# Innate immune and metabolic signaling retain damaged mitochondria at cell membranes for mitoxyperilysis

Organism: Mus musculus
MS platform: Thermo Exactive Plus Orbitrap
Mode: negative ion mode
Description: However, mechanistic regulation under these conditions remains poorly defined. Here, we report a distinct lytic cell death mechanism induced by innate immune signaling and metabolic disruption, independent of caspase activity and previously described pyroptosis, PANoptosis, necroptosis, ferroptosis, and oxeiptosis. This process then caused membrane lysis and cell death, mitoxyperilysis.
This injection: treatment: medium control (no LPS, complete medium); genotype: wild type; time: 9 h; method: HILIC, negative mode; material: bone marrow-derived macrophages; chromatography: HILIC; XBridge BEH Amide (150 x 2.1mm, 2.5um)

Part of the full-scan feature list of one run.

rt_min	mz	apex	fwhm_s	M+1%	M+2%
10.55	485.1806	3.1e4	10	-	-
10.59	406.1984	2.0e5	12	20	-
10.59	442.1750	1.4e5	12	-	-
10.59	449.2041	1.2e5	15	-	-
10.59	832.5163	1.1e5	12	-	-
10.59	206.0403	1.1e5	57	-	-
10.59	227.0674	7.3e4	40	-	-
10.59	440.1827	6.5e4	10	-	-
10.59	449.1345	5.0e4	20	-	-
10.59	444.1723	3.3e4	10	-	-
10.59	229.0287	3.0e4	17	-	-
10.63	166.0180	3.4e5	67	-	-
10.63	895.5747	1.7e5	12	-	-
10.63	806.5012	1.5e5	12	-	-
10.63	897.5927	1.1e5	15	50	-
10.63	893.5589	9.4e4	10	-	-
10.63	490.3299	5.0e4	10	-	-
10.63	697.3600	3.3e4	27	-	-
10.63	323.1070	2.8e4	37	-	-
10.67	812.5483	9.2e5	20	49	16
10.67	869.5594	4.2e5	10	45	-
10.67	808.5172	2.3e5	15	-	-
10.67	871.5749	2.2e5	12	63	-
10.67	847.6513	1.7e5	15	46	35
10.67	867.5437	1.7e5	10	52	-
10.67	782.5010	1.5e5	17	45	-
10.67	143.1078	1.4e5	174	-	-
10.67	838.5649	1.3e5	17	56	-
10.67	74.0244	1.2e5	17	-	-
10.67	228.0433	8.1e4	15	-	-
10.67	819.6182	7.5e4	12	52	-
10.67	897.5547	7.5e4	10	54	-
10.67	463.2649	7.0e4	17	-	-
10.67	242.1033	4.9e4	103	-	-
10.67	245.1394	3.6e4	12	-	-
10.67	213.0769	2.9e4	49	-	-
10.71	784.5171	3.2e5	17	45	-
10.71	293.1142	2.3e5	12	-	-
10.71	514.3067	1.9e5	10	-	-
10.71	843.5443	1.3e5	12	-	-
10.71	899.5688	6.4e4	10	-	-
10.71	342.2003	6.4e4	182	-	-
10.71	821.6339	6.2e4	59	51	-
10.71	227.2016	6.0e4	72	-	-
10.71	93.0345	5.4e4	126	-	-
10.71	111.0088	5.2e4	54	-	-
10.71	462.2573	5.1e4	17	-	-
10.71	342.0781	4.9e4	148	-	-
10.71	213.1860	4.2e4	96	-	-
10.71	793.6035	3.5e4	22	-	-
10.71	502.1781	3.5e4	15	-	-
10.71	234.1580	3.2e4	224	-	-
10.71	298.0697	2.9e4	30	-	-
10.71	100.0041	2.7e4	25	-	-
10.71	171.8317	2.7e4	30	-	-
10.75	249.0629	7.0e5	42	10	-
10.75	252.0877	3.5e5	15	-	-
10.75	871.5386	3.1e5	12	46	-
10.75	881.5226	2.9e5	10	54	-
10.75	873.5545	2.7e5	15	49	-
10.75	307.0978	1.7e5	10	-	-
10.75	772.5167	1.2e5	17	39	-
10.75	599.3206	8.7e4	20	44	-
10.75	240.0280	7.1e4	52	-	-
10.75	845.5600	6.0e4	15	-	-
10.75	800.5481	5.4e4	32	-	-
10.75	274.0075	5.4e4	54	-	-
10.75	205.1598	4.8e4	148	-	-
10.75	185.1547	4.6e4	160	-	-
10.75	199.1340	4.1e4	145	-	-
10.79	758.5015	6.9e5	17	39	-
10.79	176.0388	6.5e5	30	7	3
10.79	158.0824	4.1e5	20	7	-
10.79	450.2989	2.9e5	12	-	-
10.79	687.5443	2.9e5	12	48	-
10.79	597.3047	2.1e5	20	-	-
10.79	735.5235	1.2e5	10	-	-
10.79	855.5073	1.1e5	10	-	-
10.79	554.3027	7.8e4	15	-	-
10.79	802.5640	7.3e4	32	52	-
10.79	196.0285	6.7e4	79	-	-
10.79	185.1183	5.9e4	101	-	-
10.79	199.1704	5.3e4	160	-	-
10.79	294.1791	4.7e4	49	-	-
10.79	144.0666	4.3e4	32	-	-
10.79	746.5360	3.6e4	15	-	-
10.79	730.4685	3.4e4	15	-	-
10.79	227.1653	2.9e4	47	-	-
10.83	61.0176	8.5e5	160	-	-
10.83	582.3780	6.4e5	7	-	-
10.83	774.5327	3.9e5	27	49	14
10.83	134.8661	3.6e5	20	-	-
10.83	341.1970	2.8e5	194	-	-
10.83	157.1234	2.8e5	177	11	-
10.83	134.0612	2.7e5	22	-	-
10.83	847.5749	2.6e5	15	49	25
10.83	709.5081	2.4e5	12	47	-
10.83	875.5700	2.1e5	12	59	-
10.83	233.1546	1.9e5	297	-	-
10.83	500.2778	1.9e5	10	-	-
10.83	746.4998	1.7e5	20	45	-
10.83	167.8367	1.3e5	27	-	-
10.83	723.5235	1.3e5	10	-	-
10.83	169.8338	1.1e5	35	-	-
10.83	129.0922	1.1e5	155	-	-
10.83	171.1391	1.0e5	143	-	-
10.83	91.6325	9.6e4	42	-	-
10.83	157.0871	9.5e4	150	-	-
10.83	819.5421	8.3e4	12	-	-
10.83	98.0611	7.9e4	27	-	-
10.83	356.0903	7.4e4	37	-	-
10.83	171.8324	6.6e4	17	-	-
10.83	502.2936	5.7e4	15	-	-
10.83	214.0277	5.4e4	15	-	-
10.83	329.1526	4.4e4	37	-	-
10.83	114.0197	4.3e4	118	-	-
10.83	243.1237	3.8e4	77	-	-
10.83	875.6048	3.7e4	10	-	-
10.83	285.2069	3.7e4	42	-	-
10.83	276.0046	3.7e4	59	-	-
10.83	183.1027	3.6e4	133	-	-
10.83	160.9356	3.4e4	69	-	-
10.83	257.1758	3.2e4	89	-	-
10.83	367.2442	2.9e4	84	-	-
10.83	269.2120	2.9e4	94	-	-
10.83	173.1183	2.8e4	109	-	-
10.83	189.0769	2.8e4	69	-	-
10.87	847.5392	2.8e5	12	40	-
10.87	508.3402	1.6e5	10	-	-
10.87	185.1118	1.2e5	155	-	-
10.87	145.0507	1.1e5	45	-	-
10.87	831.5056	7.7e4	12	-	-
10.87	177.0227	5.1e4	45	-	-
10.87	469.1413	4.6e4	99	-	-
10.87	127.0765	4.5e4	150	-	-
10.87	748.5179	4.3e4	30	-	-
10.87	241.2172	3.9e4	128	-	-
10.87	817.5820	3.4e4	25	-	-
10.87	701.5146	3.1e4	45	-	-
10.87	213.1497	3.1e4	121	-	-
10.87	175.0013	3.1e4	99	-	-
10.92	544.3169	3.4e5	15	-	-
10.92	849.5551	3.0e5	12	56	-
10.92	580.3625	2.7e5	10	31	-
10.92	821.5578	2.6e5	15	51	16
10.92	734.5014	2.4e5	25	51	15
10.92	220.0649	2.4e5	12	-	-
10.92	398.2661	1.9e5	12	-	-
10.92	706.4691	1.7e5	17	31	-
10.92	291.1019	1.6e5	15	-	-
10.92	166.8350	1.5e5	20	-	-
10.92	571.2895	1.4e5	15	-	-
10.92	506.3246	1.4e5	12	-	-
10.92	422.2677	1.3e5	10	-	-
10.92	91.6330	9.6e4	17	-	-
10.92	115.0765	8.7e4	150	-	-
10.92	804.5429	5.1e4	17	-	-
10.92	435.2517	4.4e4	108	-	-
10.92	279.0040	4.4e4	37	-	-
10.92	269.2484	3.6e4	131	-	-
10.92	253.2172	3.0e4	74	-	-
10.96	275.1036	1.5e5	15	-	-
10.96	821.5220	1.3e5	12	47	-
10.96	805.4907	1.2e5	12	-	-
10.96	124.9914	8.1e4	82	-	-
10.96	542.3014	5.5e4	12	-	-
10.96	344.1828	5.1e4	10	-	-
10.96	189.0963	4.2e4	17	-	-
10.96	802.5274	3.7e4	30	-	-
10.96	231.0774	3.5e4	10	-	-
11.00	807.5060	7.9e5	12	41	-
11.00	542.3376	4.8e5	10	-	-
11.00	179.0544	4.3e5	22	-	-
11.00	259.1297	1.2e5	15	-	-
11.00	408.2521	1.0e5	15	-	-
11.00	492.3454	8.4e4	12	-	-
11.00	409.2361	6.1e4	91	-	-
11.00	395.2568	4.6e4	67	-	-
11.00	816.5803	4.5e4	40	-	-
11.00	763.5369	4.4e4	47	-	-
11.00	293.0545	4.2e4	27	-	-
11.00	621.3355	3.9e4	64	-	-
11.00	152.0024	3.4e4	25	-	-
11.00	96.0091	2.8e4	22	-	-
11.04	309.0914	5.4e5	25	14	-
11.04	360.1599	3.1e5	17	15	-
11.04	396.1366	1.8e5	20	-	-
11.04	538.2674	1.4e5	10	-	-
11.04	404.1861	1.2e5	17	-	-
11.04	194.0459	9.8e4	17	-	-
11.04	135.0452	8.9e4	35	-	-
11.04	398.1335	7.1e4	12	-	-
11.04	345.0683	6.0e4	25	-	-
11.04	216.1241	4.3e4	57	-	-
11.04	659.5147	3.4e4	22	-	-
11.04	161.0820	2.7e4	20	-	-
11.08	243.1349	6.1e5	15	11	-
11.08	528.2857	4.6e5	12	27	33
11.08	516.2858	2.0e5	15	-	-
11.08	438.1704	2.0e5	10	-	-
